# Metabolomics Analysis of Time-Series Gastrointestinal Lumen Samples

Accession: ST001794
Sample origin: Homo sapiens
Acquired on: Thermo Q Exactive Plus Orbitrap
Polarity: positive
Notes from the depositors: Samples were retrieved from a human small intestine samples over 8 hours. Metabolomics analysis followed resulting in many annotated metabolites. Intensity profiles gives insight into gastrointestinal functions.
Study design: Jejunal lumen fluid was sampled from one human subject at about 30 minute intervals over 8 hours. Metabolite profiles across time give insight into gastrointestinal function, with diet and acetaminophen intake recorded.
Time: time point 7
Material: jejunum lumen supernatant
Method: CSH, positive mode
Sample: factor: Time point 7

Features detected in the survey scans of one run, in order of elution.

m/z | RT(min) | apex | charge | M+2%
214.0361 | 0.07 | 3.5e5 | - | -
214.0294 | 0.07 | 2.5e5 | - | -
214.0296 | 0.10 | 2.4e5 | - | -
214.1439 | 0.13 | 2.1e5 | - | -
214.1500 | 0.17 | 3.8e5 | - | -
135.1021 | 0.21 | 5.9e5 | - | -
142.0044 | 0.22 | 2.9e5 | - | -
214.1474 | 0.22 | 4.6e5 | - | -
214.1130 | 0.22 | 1.4e5 | - | -
214.1170 | 0.23 | 1.0e5 | - | -
214.9574 | 0.24 | 1.1e5 | - | -
213.2289 | 0.24 | 1.1e5 | - | -
198.1775 | 0.26 | 2.3e5 | - | -
214.0307 | 0.29 | 4.1e5 | - | -
125.9867 | 0.31 | 2.5e5 | - | -
198.1784 | 0.33 | 1.6e5 | - | -
368.1566 | 0.38 | 5.3e5 | - | -
137.0463 | 0.38 | 2.9e5 | - | -
415.1970 | 0.38 | 2.8e5 | - | -
436.3438 | 0.38 | 1.7e5 | 1 | -
249.0548 | 0.38 | 1.7e5 | - | -
129.0552 | 0.38 | 1.2e5 | - | -
343.3333 | 0.38 | 1.0e5 | - | -
236.1686 | 0.39 | 6.3e5 | - | -
263.0765 | 0.39 | 5.7e5 | - | -
166.0730 | 0.39 | 5.7e5 | - | -
374.1308 | 0.39 | 5.5e5 | - | -
160.0975 | 0.39 | 5.4e5 | - | -
132.0773 | 0.39 | 5.1e5 | - | -
231.0658 | 0.39 | 5.1e5 | - | -
335.0962 | 0.39 | 4.4e5 | - | -
346.1776 | 0.39 | 4.0e5 | - | -
360.1515 | 0.39 | 3.6e5 | - | -
244.0939 | 0.39 | 3.6e5 | - | -
312.1308 | 0.39 | 3.6e5 | - | -
317.0677 | 0.39 | 3.2e5 | - | -
517.3330 | 0.39 | 2.6e5 | - | -
579.1525 | 0.39 | 2.5e5 | - | -
258.1107 | 0.39 | 2.4e5 | - | -
331.1876 | 0.39 | 2.4e5 | - | -
528.3012 | 0.39 | 2.2e5 | - | -
330.1195 | 0.39 | 2.1e5 | - | -
337.1120 | 0.39 | 1.8e5 | - | -
165.0765 | 0.39 | 1.8e5 | - | -
214.0709 | 0.39 | 1.7e5 | - | -
198.0982 | 0.39 | 1.7e5 | - | -
166.0540 | 0.39 | 1.7e5 | - | -
147.0446 | 0.39 | 1.4e5 | - | -
123.0445 | 0.39 | 1.4e5 | - | -
340.1253 | 0.39 | 1.3e5 | - | -
198.1968 | 0.39 | 1.2e5 | - | -
302.1418 | 0.39 | 1.2e5 | - | -
465.2885 | 0.39 | 1.2e5 | - | -
291.0870 | 0.39 | 1.1e5 | - | -
303.0869 | 0.39 | 1.1e5 | - | -
277.1018 | 0.40 | 6.5e5 | - | -
229.1557 | 0.40 | 5.5e5 | - | -
463.1596 | 0.40 | 5.4e5 | - | -
275.0860 | 0.40 | 5.2e5 | - | -
299.0751 | 0.40 | 4.9e5 | - | -
297.1547 | 0.40 | 4.4e5 | - | -
335.0753 | 0.40 | 4.3e5 | - | -
233.0642 | 0.40 | 3.9e5 | - | -
319.1012 | 0.40 | 3.6e5 | - | -
611.1997 | 0.40 | 3.3e5 | - | -
569.2029 | 0.40 | 3.2e5 | - | -
315.0697 | 0.40 | 3.0e5 | - | -
419.1538 | 0.40 | 2.9e5 | - | -
365.1218 | 0.40 | 2.8e5 | - | -
347.0963 | 0.40 | 2.8e5 | - | -
369.1170 | 0.40 | 2.8e5 | - | -
420.1880 | 0.40 | 2.8e5 | - | -
306.1559 | 0.40 | 2.7e5 | - | -
417.1168 | 0.40 | 2.7e5 | - | -
625.2268 | 0.40 | 2.7e5 | - | -
180.0875 | 0.40 | 2.5e5 | - | -
305.0862 | 0.40 | 2.5e5 | - | -
399.1278 | 0.40 | 2.5e5 | - | -
325.0912 | 0.40 | 2.4e5 | - | -
165.0553 | 0.40 | 2.4e5 | - | -
401.1074 | 0.40 | 2.3e5 | - | -
540.2458 | 0.40 | 1.9e5 | - | -
412.2112 | 0.40 | 1.9e5 | - | -
415.1008 | 0.40 | 1.7e5 | - | -
351.1064 | 0.40 | 1.6e5 | - | -
433.1487 | 0.40 | 1.6e5 | - | -
289.0906 | 0.40 | 1.6e5 | - | -
563.2122 | 0.40 | 1.4e5 | - | -
496.1834 | 0.40 | 1.3e5 | - | -
534.2356 | 0.40 | 1.2e5 | - | -
441.1748 | 0.40 | 1.2e5 | - | -
356.0995 | 0.40 | 1.1e5 | - | -
275.1113 | 0.40 | 6.4e5 | - | -
287.0750 | 0.40 | 5.9e5 | - | -
266.0758 | 0.40 | 5.6e5 | - | -
280.0919 | 0.40 | 5.1e5 | - | -
833.3034 | 0.40 | 4.0e5 | - | -
215.0644 | 0.40 | 3.9e5 | - | -
185.0653 | 0.40 | 3.8e5 | - | -
259.0805 | 0.40 | 3.6e5 | - | -
245.0650 | 0.40 | 3.0e5 | - | -
425.1436 | 0.40 | 2.8e5 | - | -
450.1834 | 0.40 | 2.5e5 | - | -
192.1237 | 0.40 | 2.4e5 | - | -
247.0801 | 0.40 | 2.4e5 | - | -
447.1642 | 0.40 | 2.3e5 | - | -
296.1706 | 0.40 | 2.1e5 | - | -
301.0906 | 0.40 | 2.1e5 | - | -
360.1664 | 0.40 | 2.0e5 | - | -
301.1195 | 0.40 | 2.0e5 | - | -
545.2020 | 0.40 | 2.0e5 | - | -
246.0962 | 0.40 | 2.0e5 | - | -
273.0956 | 0.40 | 1.8e5 | - | -
469.1703 | 0.40 | 1.8e5 | - | -
337.0910 | 0.40 | 1.8e5 | - | -
341.1228 | 0.40 | 1.6e5 | - | -
655.2384 | 0.40 | 1.5e5 | - | -
138.0555 | 0.40 | 1.4e5 | - | -
302.3066 | 0.40 | 1.3e5 | - | -
269.0644 | 0.40 | 1.3e5 | - | -
445.1488 | 0.40 | 1.1e5 | - | -
389.1802 | 0.40 | 9.6e4 | - | -
231.0850 | 0.41 | 6.4e5 | - | -
226.9523 | 0.41 | 6.0e5 | - | -
164.1288 | 0.41 | 5.1e5 | - | -
162.1131 | 0.41 | 5.0e5 | - | -
300.2029 | 0.41 | 4.9e5 | - | -
146.0930 | 0.41 | 4.8e5 | - | -
245.1009 | 0.41 | 4.3e5 | - | -
388.2557 | 0.41 | 4.2e5 | - | -
476.3084 | 0.41 | 3.9e5 | - | -
146.1182 | 0.41 | 3.9e5 | - | -
121.0401 | 0.41 | 3.8e5 | - | -
139.0508 | 0.41 | 3.7e5 | - | -
344.2294 | 0.41 | 3.7e5 | - | -
432.2819 | 0.41 | 3.4e5 | - | -
176.0666 | 0.41 | 3.0e5 | - | -
158.1546 | 0.41 | 2.9e5 | - | -
231.1712 | 0.41 | 2.8e5 | - | -
150.1131 | 0.41 | 2.8e5 | - | -
204.1241 | 0.41 | 1.8e5 | - | -
320.2573 | 0.41 | 1.7e5 | - | -
208.1553 | 0.41 | 1.5e5 | - | -
211.1176 | 0.41 | 1.2e5 | - | -
220.1683 | 0.41 | 1.2e5 | - | -
267.1328 | 0.41 | 1.1e5 | - | -
120.0813 | 0.42 | 5.9e5 | - | -
261.1127 | 0.42 | 5.7e5 | - | -
233.0796 | 0.42 | 5.3e5 | - | -
192.1603 | 0.42 | 4.7e5 | - | -
185.1292 | 0.42 | 4.0e5 | - | -
189.0530 | 0.42 | 3.9e5 | - | -
133.0865 | 0.42 | 3.3e5 | - | -
283.1763 | 0.42 | 2.7e5 | - | -
190.1446 | 0.42 | 2.3e5 | - | -
177.1129 | 0.42 | 2.2e5 | - | -
153.0665 | 0.42 | 2.1e5 | - | -
146.1545 | 0.42 | 1.5e5 | - | -
210.0512 | 0.42 | 1.5e5 | - | -
123.0557 | 0.42 | 1.2e5 | - | -
174.0532 | 0.43 | 3.5e5 | - | -
178.1346 | 0.43 | 3.5e5 | - | -
174.1496 | 0.43 | 1.4e5 | - | -
284.1880 | 0.43 | 1.4e5 | - | -
206.1395 | 0.43 | 1.3e5 | - | -
160.1339 | 0.43 | 1.1e5 | - | -
311.0539 | 0.43 | 1.1e5 | - | -
200.0746 | 0.43 | 5.5e5 | - | -
223.0951 | 0.43 | 1.7e5 | - | -
226.1424 | 0.43 | 1.7e5 | - | -
295.1165 | 0.43 | 1.6e5 | - | -
241.1058 | 0.43 | 1.4e5 | - | -
462.2690 | 0.44 | 6.5e5 | 1 | -
397.1849 | 0.44 | 6.2e5 | - | -
475.3273 | 0.44 | 6.1e5 | 1 | -
215.1261 | 0.44 | 6.1e5 | - | -
181.0728 | 0.44 | 5.3e5 | - | -
538.2832 | 0.44 | 5.1e5 | 1 | -
385.1963 | 0.44 | 5.0e5 | - | -
441.2479 | 0.44 | 4.7e5 | - | -
225.1107 | 0.44 | 3.9e5 | - | -
393.1901 | 0.44 | 3.7e5 | - | -
415.1745 | 0.44 | 3.5e5 | - | -
314.2815 | 0.44 | 3.1e5 | - | -
371.1485 | 0.44 | 2.6e5 | - | -
329.1585 | 0.44 | 2.6e5 | - | -
579.3527 | 0.44 | 2.6e5 | - | -
411.2012 | 0.44 | 2.4e5 | - | -
416.2166 | 0.44 | 2.3e5 | - | -
286.2025 | 0.44 | 2.2e5 | - | -
341.1585 | 0.44 | 2.1e5 | - | -
271.1165 | 0.44 | 2.1e5 | - | -
455.2268 | 0.44 | 1.9e5 | - | -
457.2428 | 0.44 | 1.8e5 | - | -
284.2080 | 0.44 | 1.7e5 | - | -
283.1166 | 0.44 | 1.7e5 | - | -
560.2658 | 0.44 | 1.6e5 | - | -
310.2120 | 0.44 | 1.6e5 | - | -
371.1808 | 0.44 | 1.6e5 | - | -
569.2019 | 0.44 | 1.6e5 | - | -
